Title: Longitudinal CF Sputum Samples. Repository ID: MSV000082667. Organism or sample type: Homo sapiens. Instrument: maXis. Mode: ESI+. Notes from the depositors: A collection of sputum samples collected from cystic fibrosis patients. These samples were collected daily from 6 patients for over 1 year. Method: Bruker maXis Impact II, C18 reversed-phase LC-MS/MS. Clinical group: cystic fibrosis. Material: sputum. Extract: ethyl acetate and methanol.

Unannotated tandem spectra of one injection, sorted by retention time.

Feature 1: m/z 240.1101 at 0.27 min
	mz:91.035 int:47
	mz:93.049 int:11
	mz:103.030 int:27
	mz:104.027 int:10
	mz:105.036 int:7
	mz:107.026 int:8
	mz:117.033 int:8
	mz:118.042 int:13
	mz:119.025 int:9
	mz:120.055 int:25
	mz:121.039 int:54
	mz:122.041 int:12
	mz:130.038 int:86
	mz:131.020 int:10
	mz:131.043 int:6
	mz:133.023 int:68
	mz:134.027 int:9
	mz:135.037 int:7
	mz:147.036 int:9
	mz:148.045 int:100
	mz:149.046 int:5

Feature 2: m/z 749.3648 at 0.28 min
	mz:116.082 int:7
	mz:158.085 int:25
	mz:220.027 int:4
	mz:434.224 int:5
	mz:573.294 int:20
	mz:574.304 int:7
	mz:591.303 int:100
	mz:592.304 int:31
	mz:593.309 int:6
	mz:749.367 int:76

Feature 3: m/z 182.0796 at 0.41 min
	mz:91.052 int:100
	mz:92.055 int:9
	mz:94.040 int:4
	mz:95.047 int:31
	mz:107.047 int:52
	mz:108.052 int:14
	mz:118.063 int:8
	mz:119.048 int:16
	mz:119.068 int:5
	mz:123.042 int:8
	mz:136.073 int:8

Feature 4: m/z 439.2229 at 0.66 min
	mz:110.069 int:40
	mz:124.084 int:13
	mz:129.100 int:23
	mz:136.073 int:12
	mz:141.101 int:12
	mz:143.116 int:22
	mz:169.095 int:14
	mz:171.110 int:17
	mz:199.105 int:17
	mz:203.100 int:10
	mz:209.101 int:20
	mz:215.138 int:100
	mz:216.139 int:10
	mz:230.112 int:10
	mz:235.109 int:10
	mz:239.108 int:10
	mz:249.096 int:12
	mz:267.107 int:13
	mz:298.136 int:12
	mz:308.169 int:18
	mz:322.186 int:9
	mz:325.186 int:10
	mz:354.170 int:55
	mz:354.673 int:9
	mz:356.143 int:25
	mz:396.147 int:24
	mz:424.144 int:17
	mz:436.259 int:11

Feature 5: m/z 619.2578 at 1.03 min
	mz:98.020 int:23
	mz:113.060 int:17
	mz:173.028 int:21
	mz:182.081 int:18
	mz:185.132 int:26
	mz:189.096 int:19
	mz:196.075 int:19
	mz:205.098 int:17
	mz:230.119 int:21
	mz:246.112 int:21
	mz:252.101 int:23
	mz:257.046 int:17
	mz:326.167 int:25
	mz:330.121 int:20
	mz:383.192 int:18
	mz:398.157 int:18
	mz:413.983 int:26
	mz:415.969 int:17
	mz:477.993 int:23
	mz:478.017 int:26
	mz:483.216 int:18
	mz:538.278 int:18
	mz:540.003 int:100
	mz:547.212 int:18
	mz:558.010 int:64
	mz:559.026 int:17
	mz:559.151 int:19
	mz:619.251 int:20

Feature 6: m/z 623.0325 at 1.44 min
	mz:166.085 int:9
	mz:201.127 int:10
	mz:202.090 int:9
	mz:227.964 int:10
	mz:228.925 int:13
	mz:230.106 int:9
	mz:247.124 int:10
	mz:286.942 int:13
	mz:294.184 int:10
	mz:306.154 int:11
	mz:311.956 int:9
	mz:331.949 int:11
	mz:353.945 int:10
	mz:373.958 int:17
	mz:393.963 int:23
	mz:399.463 int:12
	mz:413.974 int:11
	mz:418.093 int:10
	mz:433.974 int:9
	mz:455.990 int:17
	mz:456.987 int:12
	mz:476.006 int:16
	mz:477.990 int:28
	mz:492.015 int:9
	mz:540.002 int:100
	mz:541.007 int:14
	mz:558.015 int:36
	mz:623.029 int:60

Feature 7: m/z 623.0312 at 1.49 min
	mz:142.002 int:13
	mz:189.074 int:11
	mz:203.100 int:22
	mz:241.137 int:10
	mz:289.093 int:10
	mz:289.938 int:10
	mz:290.940 int:11
	mz:308.680 int:12
	mz:311.954 int:15
	mz:331.950 int:18
	mz:332.955 int:11
	mz:354.933 int:11
	mz:387.037 int:14
	mz:393.966 int:12
	mz:413.978 int:26
	mz:415.972 int:22
	mz:428.840 int:11
	mz:435.210 int:14
	mz:456.992 int:10
	mz:475.997 int:22
	mz:477.999 int:54
	mz:512.359 int:14
	mz:540.006 int:100
	mz:541.001 int:18
	mz:542.011 int:13
	mz:558.018 int:27
	mz:559.022 int:23
	mz:623.030 int:97

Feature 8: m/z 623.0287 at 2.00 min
	mz:120.082 int:12
	mz:132.985 int:10
	mz:231.079 int:13
	mz:270.934 int:9
	mz:291.968 int:13
	mz:333.954 int:11
	mz:354.163 int:12
	mz:372.970 int:12
	mz:374.139 int:11
	mz:391.974 int:11
	mz:393.974 int:39
	mz:413.966 int:11
	mz:448.896 int:10
	mz:455.988 int:18
	mz:456.983 int:10
	mz:472.248 int:12
	mz:475.990 int:21
	mz:477.000 int:13
	mz:477.033 int:10
	mz:477.928 int:10
	mz:477.982 int:22
	mz:484.781 int:12
	mz:538.003 int:15
	mz:540.006 int:100
	mz:540.999 int:11
	mz:541.252 int:11
	mz:558.015 int:41
	mz:623.027 int:93

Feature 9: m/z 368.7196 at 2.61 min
	mz:84.080 int:11
	mz:112.142 int:5
	mz:120.079 int:16
	mz:129.101 int:100
	mz:130.082 int:10
	mz:131.080 int:14
	mz:136.075 int:9
	mz:141.099 int:8
	mz:147.110 int:8
	mz:167.114 int:6
	mz:169.094 int:5
	mz:181.129 int:5
	mz:199.105 int:18
	mz:200.108 int:6
	mz:209.127 int:11
	mz:226.153 int:77
	mz:227.102 int:6
	mz:234.132 int:6
	mz:236.135 int:6
	mz:244.163 int:24
	mz:262.147 int:8
	mz:266.150 int:9
	mz:269.200 int:6
	mz:287.173 int:6
	mz:323.204 int:11
	mz:325.188 int:7
	mz:355.228 int:6
	mz:358.208 int:6

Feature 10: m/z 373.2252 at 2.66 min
	mz:84.078 int:45
	mz:110.069 int:26
	mz:129.101 int:100
	mz:130.104 int:14
	mz:132.099 int:14
	mz:136.063 int:17
	mz:141.063 int:18
	mz:155.076 int:13
	mz:156.099 int:17
	mz:195.116 int:11
	mz:196.143 int:11
	mz:197.130 int:18
	mz:200.142 int:14
	mz:201.123 int:58
	mz:202.120 int:11
	mz:203.136 int:11
	mz:211.143 int:15
	mz:215.138 int:11
	mz:222.123 int:16
	mz:226.151 int:13
	mz:240.129 int:13
	mz:243.143 int:13
	mz:245.101 int:11
	mz:258.147 int:11
	mz:260.197 int:23
	mz:309.181 int:10
	mz:312.193 int:11
	mz:371.217 int:11

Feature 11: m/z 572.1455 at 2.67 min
	mz:115.082 int:8
	mz:116.064 int:9
	mz:132.101 int:11
	mz:136.058 int:31
	mz:152.058 int:100
	mz:153.055 int:9
	mz:168.970 int:10
	mz:171.072 int:12
	mz:187.133 int:10
	mz:188.051 int:8
	mz:192.074 int:10
	mz:209.094 int:12
	mz:217.082 int:18
	mz:229.152 int:11
	mz:266.148 int:8
	mz:304.084 int:8
	mz:309.078 int:10
	mz:321.132 int:8
	mz:330.167 int:8
	mz:338.113 int:10
	mz:338.179 int:9
	mz:360.202 int:9
	mz:399.246 int:8
	mz:420.257 int:9
	mz:474.268 int:8
	mz:479.686 int:9
	mz:537.245 int:10
	mz:565.805 int:9

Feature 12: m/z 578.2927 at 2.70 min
	mz:110.068 int:16
	mz:112.048 int:53
	mz:127.085 int:100
	mz:129.101 int:18
	mz:132.102 int:22
	mz:136.057 int:56
	mz:155.079 int:80
	mz:161.053 int:20
	mz:187.071 int:16
	mz:192.079 int:24
	mz:200.107 int:20
	mz:201.121 int:21
	mz:203.064 int:19
	mz:217.080 int:18
	mz:243.104 int:17
	mz:245.086 int:17
	mz:335.143 int:22
	mz:348.176 int:18
	mz:352.176 int:19
	mz:380.186 int:24
	mz:487.259 int:67
	mz:487.766 int:44
	mz:508.263 int:17
	mz:526.965 int:16
	mz:559.951 int:16
	mz:572.266 int:18
	mz:572.630 int:22
	mz:578.286 int:55
